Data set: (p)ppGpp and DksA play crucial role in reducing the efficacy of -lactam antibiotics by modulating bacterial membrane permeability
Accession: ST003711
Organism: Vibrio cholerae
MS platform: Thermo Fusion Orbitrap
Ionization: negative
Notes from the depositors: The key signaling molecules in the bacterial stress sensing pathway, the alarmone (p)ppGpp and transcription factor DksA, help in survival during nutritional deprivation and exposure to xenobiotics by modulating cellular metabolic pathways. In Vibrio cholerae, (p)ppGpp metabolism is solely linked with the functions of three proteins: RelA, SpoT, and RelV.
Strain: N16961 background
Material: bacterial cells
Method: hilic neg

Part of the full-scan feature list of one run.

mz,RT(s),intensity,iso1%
436.051,296,1.9e4,-
713.042,296,1.8e4,-
611.182,296,1.4e4,-
342.040,296,1.0e4,-
587.158,296,7.6e3,-
772.997,296,7.6e3,-
474.025,296,6.5e3,-
884.904,296,5.9e3,-
455.992,296,5.8e3,-
902.876,296,5.5e3,-
701.109,296,5.4e3,-
150.042,297,5.0e4,-
751.015,297,3.1e4,24
364.088,297,2.5e4,-
187.072,297,1.9e4,-
150.980,297,1.7e4,-
449.952,297,1.5e4,-
472.028,297,1.4e4,-
376.020,297,1.2e4,-
679.080,297,8.8e3,-
733.044,297,8.2e3,-
750.021,297,7.7e3,-
488.021,297,7.3e3,-
747.680,297,6.6e3,-
597.818,297,5.8e3,-
509.984,297,5.5e3,-
431.947,299,3.2e4,-
715.039,299,1.5e4,-
415.973,299,1.4e4,-
133.015,299,1.2e4,-
678.086,299,9.8e3,-
545.961,299,9.4e3,-
786.974,299,8.5e3,-
466.930,299,8.0e3,-
350.051,299,7.4e3,-
424.005,299,6.4e3,-
271.069,299,6.1e3,-
505.879,301,4.4e4,-
218.067,301,3.3e4,-
579.812,301,2.0e4,-
451.950,301,1.7e4,-
691.719,301,1.7e4,-
543.854,301,1.5e4,-
577.815,301,1.3e4,-
525.882,301,1.2e4,-
599.815,301,9.0e3,-
675.745,301,8.9e3,-
974.811,301,8.8e3,-
749.677,301,8.6e3,-
136.893,301,7.3e3,-
653.745,301,5.8e3,-
767.648,301,5.2e3,-
106.041,303,1.5e4,-
261.893,303,9.2e3,-
136.863,303,8.7e3,-
839.584,303,8.6e3,-
841.581,303,5.8e3,-
276.989,304,5.0e4,-
173.004,304,5.7e3,-
96.970,306,4.8e4,-
336.094,306,3.8e4,-
260.762,306,3.2e4,-
390.655,306,1.5e4,-
201.124,306,1.3e4,-
392.653,306,1.3e4,-
310.994,306,1.2e4,-
274.141,306,1.1e4,-
704.357,306,1.0e4,-
708.352,306,9.5e3,-
268.793,306,7.1e3,-
300.749,306,6.9e3,-
258.764,308,5.7e4,-
153.868,308,5.0e4,-
334.694,308,4.8e4,-
316.723,308,3.9e4,-
256.767,308,3.8e4,-
330.700,308,3.5e4,-
155.866,308,3.2e4,-
259.816,308,2.9e4,-
220.971,308,2.9e4,-
318.720,308,2.7e4,-
408.627,308,2.7e4,-
184.831,308,2.6e4,-
482.559,308,2.6e4,-
406.630,308,2.5e4,-
182.834,308,2.5e4,-
480.562,308,2.2e4,-
336.692,308,2.1e4,-
164.839,308,1.8e4,-
242.790,308,1.8e4,-
314.726,308,1.8e4,-
464.587,308,1.7e4,-
484.557,308,1.6e4,-
466.585,308,1.5e4,-
556.492,308,1.4e4,-
540.518,308,1.4e4,-
158.847,308,1.4e4,-
558.490,308,1.4e4,-
542.515,308,1.3e4,-
690.381,308,1.3e4,-
240.793,308,1.3e4,-
538.521,308,1.3e4,-
410.624,308,1.2e4,-
688.384,308,1.2e4,-
404.632,308,1.2e4,-
222.968,308,1.2e4,-
630.425,308,1.1e4,-
616.448,308,1.1e4,-
320.717,308,1.1e4,-
614.451,308,1.0e4,-
706.355,308,1.0e4,-
554.495,308,1.0e4,-
262.869,308,1.0e4,-
632.422,308,9.5e3,-
219.845,308,9.3e3,-
244.788,308,9.2e3,-
474.173,308,9.2e3,-
96.922,308,8.7e3,-
560.487,308,8.5e3,-
674.407,308,8.3e3,-
394.650,308,8.3e3,-
166.860,308,8.2e3,-
154.869,308,8.2e3,-
478.565,308,8.2e3,-
193.816,308,7.9e3,-
360.178,308,7.7e3,-
686.387,308,7.6e3,-
263.890,308,7.4e3,-
338.689,308,7.3e3,-
702.360,308,6.6e3,-
243.028,308,6.6e3,-
486.554,308,6.4e3,-
219.855,308,6.3e3,-
628.428,308,6.2e3,-
618.445,308,6.2e3,-
988.109,308,6.2e3,-
672.411,308,6.1e3,-
764.314,308,6.0e3,-
544.513,308,5.8e3,-
676.405,308,5.4e3,-
233.903,308,5.4e3,-
210.932,308,5.3e3,-
470.580,308,5.2e3,-
152.977,308,5.2e3,-
338.019,308,5.2e3,-
94.925,310,5.5e4,-
277.842,310,1.9e4,-
112.897,310,1.2e4,-
468.583,310,8.6e3,-
692.378,310,7.6e3,-
186.829,310,7.5e3,-
179.842,310,7.0e3,-
376.755,310,6.2e3,-
226.892,310,6.0e3,-
612.454,310,5.9e3,-
215.955,310,5.8e3,-
374.757,310,5.4e3,-
157.863,310,5.3e3,-
358.199,310,5.3e3,-
199.981,310,5.0e3,-
126.017,310,5.0e3,-
188.936,312,5.3e4,-
231.015,312,3.4e4,-
135.921,312,2.4e4,-
275.845,312,2.3e4,-
119.947,312,2.3e4,-
172.962,312,2.2e4,-
300.825,312,1.2e4,-
198.965,312,9.7e3,-
262.759,312,8.7e3,-
146.966,312,8.4e3,-
177.845,312,8.2e3,-
264.866,312,8.0e3,-
302.822,312,6.9e3,-
213.880,312,6.5e3,-
384.927,312,5.8e3,-
110.036,312,5.8e3,-
197.007,312,5.3e3,-
284.806,312,5.1e3,-
202.960,312,5.0e3,-
215.067,313,2.6e4,-
190.933,313,1.6e4,-
201.802,313,1.6e4,-
227.033,313,1.5e4,-
174.959,313,1.0e4,-
268.971,313,9.5e3,-
279.840,313,7.6e3,-
298.177,313,6.5e3,-
221.852,313,6.3e3,-
162.940,313,5.5e3,-
219.051,313,5.1e3,-
227.140,315,3.3e4,-
203.056,315,1.9e4,-
120.928,315,1.6e4,-
212.981,315,1.2e4,-
137.918,315,9.9e3,-
300.869,315,9.5e3,-
297.083,315,7.6e3,-
400.102,315,7.1e3,-
121.944,315,6.5e3,-
